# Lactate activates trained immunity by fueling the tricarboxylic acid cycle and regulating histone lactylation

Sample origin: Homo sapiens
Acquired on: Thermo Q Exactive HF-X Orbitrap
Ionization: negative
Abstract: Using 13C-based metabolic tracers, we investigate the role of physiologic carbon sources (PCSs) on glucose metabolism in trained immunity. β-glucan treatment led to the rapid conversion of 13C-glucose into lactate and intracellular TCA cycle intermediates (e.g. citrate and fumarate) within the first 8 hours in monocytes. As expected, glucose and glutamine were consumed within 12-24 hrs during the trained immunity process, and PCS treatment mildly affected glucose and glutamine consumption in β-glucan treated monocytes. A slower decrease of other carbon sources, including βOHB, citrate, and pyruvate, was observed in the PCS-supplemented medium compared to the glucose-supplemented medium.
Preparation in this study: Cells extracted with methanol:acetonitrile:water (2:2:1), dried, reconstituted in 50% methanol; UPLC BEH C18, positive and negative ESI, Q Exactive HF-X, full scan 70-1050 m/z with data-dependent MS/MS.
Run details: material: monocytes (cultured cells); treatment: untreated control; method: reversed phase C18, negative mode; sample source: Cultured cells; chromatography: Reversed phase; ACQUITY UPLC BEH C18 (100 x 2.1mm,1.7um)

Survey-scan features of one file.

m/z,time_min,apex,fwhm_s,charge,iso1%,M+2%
127.015,1.83,3.0e4,8,-,-,-
138.988,1.83,9.6e3,17,-,-,-
133.015,1.85,4.3e4,5,-,-,-
145.051,1.85,1.5e4,2,-,-,-
111.020,1.87,4.4e4,3,-,-,-
112.986,1.87,3.8e4,10,-,-,-
140.987,1.87,6.5e4,8,-,-,-
101.025,1.89,4.4e4,2,-,-,-
76.970,1.89,1.5e4,2,-,-,-
147.030,1.89,8.7e3,29,-,-,-
78.959,1.89,1.7e4,28,-,-,-
116.072,1.89,3.4e4,17,-,-,-
105.020,1.89,2.3e4,7,-,-,-
130.088,1.90,8.5e4,1,-,-,-
116.907,1.90,6.8e4,1,-,-,-
101.025,1.90,5.1e4,3,-,-,-
88.041,1.90,4.6e4,4,-,-,-
102.949,1.91,5.0e4,4,-,-,-
138.056,1.91,1.1e4,49,1,10,-
145.051,1.91,1.8e4,4,-,-,-
111.020,1.93,5.1e4,8,-,-,-
94.981,1.93,1.0e5,2,-,-,-
112.052,1.93,6.9e4,3,-,-,-
118.902,1.94,9.5e3,2,-,-,-
151.062,1.94,4.7e3,6,-,-,-
122.899,1.95,6.4e4,3,-,-,-
92.026,1.95,4.8e3,9,-,-,-
102.949,1.96,4.6e4,1,-,-,-
145.051,1.96,1.5e4,12,-,-,-
151.052,1.96,9.2e3,5,-,-,-
101.025,1.98,4.7e4,4,-,-,-
102.949,1.99,4.9e4,7,-,-,-
127.015,1.99,3.0e4,18,-,-,-
136.035,2.02,3.4e4,4,-,-,-
136.029,2.02,8.5e3,9,-,-,-
122.899,2.03,5.3e4,3,-,-,-
90.028,2.04,2.0e4,3,-,-,-
105.020,2.04,1.9e4,7,-,-,-
130.088,2.05,7.0e4,11,-,-,-
83.037,2.05,6.3e3,12,-,-,-
118.907,2.06,1.2e4,5,-,-,-
116.909,2.06,2.9e4,5,-,-,-
116.911,2.06,9.3e3,3,-,-,-
116.911,2.06,5.0e3,2,-,-,-
118.908,2.07,4.5e3,7,-,-,-
116.910,2.08,1.2e4,5,-,-,-
94.981,2.09,1.1e5,10,-,-,-
154.948,2.09,7.8e3,32,-,-,-
101.025,2.10,4.4e4,7,-,-,-
112.052,2.11,6.8e4,9,-,-,-
140.987,2.11,6.4e4,14,-,-,-
124.008,2.11,5.0e4,3,-,-,-
101.025,2.13,4.6e4,5,-,-,-
88.041,2.14,4.2e4,15,-,-,-
131.072,2.14,3.1e4,9,-,-,-
124.008,2.15,6.2e4,3,-,-,-
102.949,2.15,5.1e4,7,-,-,-
124.041,2.15,4.1e4,12,-,-,-
122.025,2.15,3.4e4,3,-,-,-
145.051,2.15,1.4e4,4,-,-,-
138.988,2.15,1.2e4,5,-,-,-
105.020,2.16,2.1e4,7,-,-,-
76.970,2.16,1.9e4,18,-,-,-
94.981,2.16,1.3e5,4,-,-,-
103.004,2.18,7.7e3,13,-,-,-
127.015,2.18,2.9e4,4,-,-,-
138.988,2.18,9.9e3,3,-,-,-
126.031,2.18,2.5e4,5,-,-,-
122.025,2.19,3.5e4,2,-,-,-
112.052,2.21,6.8e4,3,-,-,-
112.986,2.21,4.6e4,4,-,-,-
124.041,2.21,4.2e4,2,-,-,-
111.020,2.21,4.6e4,4,-,-,-
122.025,2.21,4.0e4,5,-,-,-
110.976,2.21,9.7e3,7,-,-,-
134.048,2.22,5.1e4,5,-,-,-
87.009,2.22,2.6e4,19,-,-,-
76.970,2.22,1.7e4,1,-,-,-
130.958,2.22,5.0e3,17,-,-,-
135.032,2.22,1.2e4,5,-,-,-
140.987,2.23,6.2e4,3,-,-,-
102.949,2.23,5.2e4,5,-,-,-
116.072,2.23,3.3e4,5,-,-,-
145.051,2.23,1.6e4,3,-,-,-
75.009,2.24,1.3e5,6,-,-,-
96.970,2.24,6.4e4,22,-,-,-
138.988,2.24,1.0e4,2,-,-,-
119.035,2.25,2.6e4,21,-,-,-
101.025,2.26,4.7e4,3,-,-,-
121.041,2.26,5.2e3,6,-,-,-
76.970,2.26,2.1e4,5,-,-,-
151.008,2.26,7.1e3,19,-,-,-
95.980,2.26,7.1e3,88,-,-,-
145.051,2.28,1.6e4,6,-,-,-
151.062,2.29,4.4e3,9,-,-,-
124.008,2.30,8.6e4,16,-,-,-
130.088,2.30,6.6e4,4,-,-,-
140.987,2.30,5.9e4,3,-,-,-
111.020,2.30,4.9e4,6,-,-,-
101.025,2.30,4.7e4,6,-,-,-
124.041,2.30,4.2e4,7,1,9,-
88.041,2.30,4.2e4,2,-,-,-
138.988,2.30,1.3e4,5,-,-,-
112.938,2.32,2.0e4,19,-,-,-
112.052,2.33,7.0e4,6,-,-,-
112.986,2.33,5.6e4,9,-,-,-
116.072,2.33,3.5e4,1,-,-,-
94.981,2.34,1.2e5,4,-,-,-
140.987,2.34,5.7e4,2,-,-,-
75.009,2.35,1.1e5,4,-,-,-
87.009,2.35,2.8e4,7,-,-,-
78.959,2.35,1.4e4,4,-,-,-
156.937,2.35,5.7e3,9,-,-,-
76.970,2.36,2.0e4,4,-,-,-
145.051,2.37,1.3e4,2,-,-,-
140.987,2.37,5.7e4,1,-,-,-
99.045,2.38,1.7e4,7,-,-,-
75.009,2.38,1.1e5,2,-,-,-
112.986,2.38,5.2e4,4,-,-,-
101.025,2.38,5.0e4,2,-,-,-
102.949,2.38,4.8e4,4,-,-,-
116.072,2.38,3.6e4,3,-,-,-
110.976,2.38,1.4e4,12,-,-,-
138.988,2.38,1.1e4,2,-,-,-
112.052,2.39,7.2e4,1,-,-,-
124.041,2.39,4.3e4,6,-,-,-
118.041,2.40,7.0e3,38,-,-,-
94.981,2.40,1.0e5,2,-,-,-
140.987,2.40,5.6e4,2,-,-,-
112.052,2.41,8.2e4,19,-,-,-
91.004,2.41,4.8e3,43,-,-,-
75.009,2.42,1.1e5,3,-,-,-
130.088,2.42,7.0e4,7,-,-,-
101.025,2.42,5.4e4,5,-,-,-
111.020,2.42,5.2e4,7,-,-,-
87.009,2.42,2.8e4,45,-,-,-
113.025,2.42,1.6e4,83,-,-,-
145.051,2.42,1.6e4,4,-,-,-
111.009,2.42,6.7e3,33,-,-,-
88.041,2.42,4.6e4,2,-,-,-
133.015,2.42,3.1e4,3,-,-,-
135.032,2.42,1.1e4,8,-,-,-
96.970,2.43,6.1e4,10,-,-,-
122.025,2.43,4.6e4,11,-,-,-
76.970,2.43,1.4e4,2,-,-,-
138.988,2.43,1.4e4,3,-,-,-
124.041,2.45,4.1e4,2,-,-,-
116.072,2.45,3.2e4,2,-,-,-
105.020,2.45,1.7e4,2,-,-,-
94.981,2.46,1.1e5,6,-,-,-
78.959,2.46,1.4e4,4,-,-,-
73.030,2.46,8.4e3,19,-,-,-
76.970,2.47,1.9e4,4,-,-,-
116.036,2.48,2.2e4,9,-,-,-
135.032,2.48,9.2e3,9,-,-,-
116.072,2.48,3.3e4,3,-,-,-
138.988,2.48,1.3e4,2,-,-,-
101.025,2.49,4.9e4,2,-,-,-
71.014,2.49,1.0e4,2,-,-,-
140.987,2.50,5.2e4,4,-,-,-
124.041,2.50,4.2e4,2,-,-,-
105.020,2.50,1.6e4,3,-,-,-
134.048,2.52,2.8e4,3,-,-,-
145.051,2.52,1.7e4,3,-,-,-
75.009,2.52,1.1e5,6,-,-,-
130.088,2.52,6.6e4,4,-,-,-
101.025,2.52,4.9e4,2,-,-,-
122.025,2.52,4.5e4,8,-,-,-
119.035,2.52,3.0e4,8,-,-,-
103.040,2.52,2.1e4,5,1,5,-
115.004,2.52,7.9e3,18,-,-,-
132.031,2.52,5.0e3,14,-,-,-
151.062,2.52,4.8e3,8,-,-,-
133.015,2.52,3.5e4,30,-,-,-
144.046,2.52,6.8e3,24,-,-,-
103.004,2.53,4.6e3,23,-,-,-
147.046,2.53,3.0e4,9,-,-,-
105.020,2.54,1.5e4,2,-,-,-
78.959,2.55,1.5e4,6,-,-,-
156.067,2.55,1.4e4,13,-,-,-
118.041,2.55,6.9e3,12,-,-,-
75.009,2.56,1.1e5,2,-,-,-
101.025,2.56,5.3e4,3,-,-,-
140.987,2.56,5.2e4,3,1,2,4
124.041,2.56,5.1e4,5,-,-,-
103.040,2.56,2.0e4,12,-,-,-
145.051,2.56,1.8e4,4,-,-,-
99.045,2.56,1.7e4,21,-,-,-
138.988,2.56,1.6e4,6,-,-,-
145.015,2.56,8.3e3,50,-,-,-
95.025,2.57,5.8e3,52,-,-,-
130.088,2.58,6.9e4,3,-,-,-
112.986,2.58,5.4e4,4,-,-,-
88.041,2.58,4.7e4,10,-,-,-
127.015,2.58,3.0e4,11,-,-,-
76.970,2.58,1.8e4,4,-,-,-
102.949,2.60,4.4e4,4,-,-,-
130.088,2.61,6.6e4,9,-,-,-
111.020,2.61,5.0e4,6,-,-,-
88.041,2.61,4.9e4,7,-,-,-
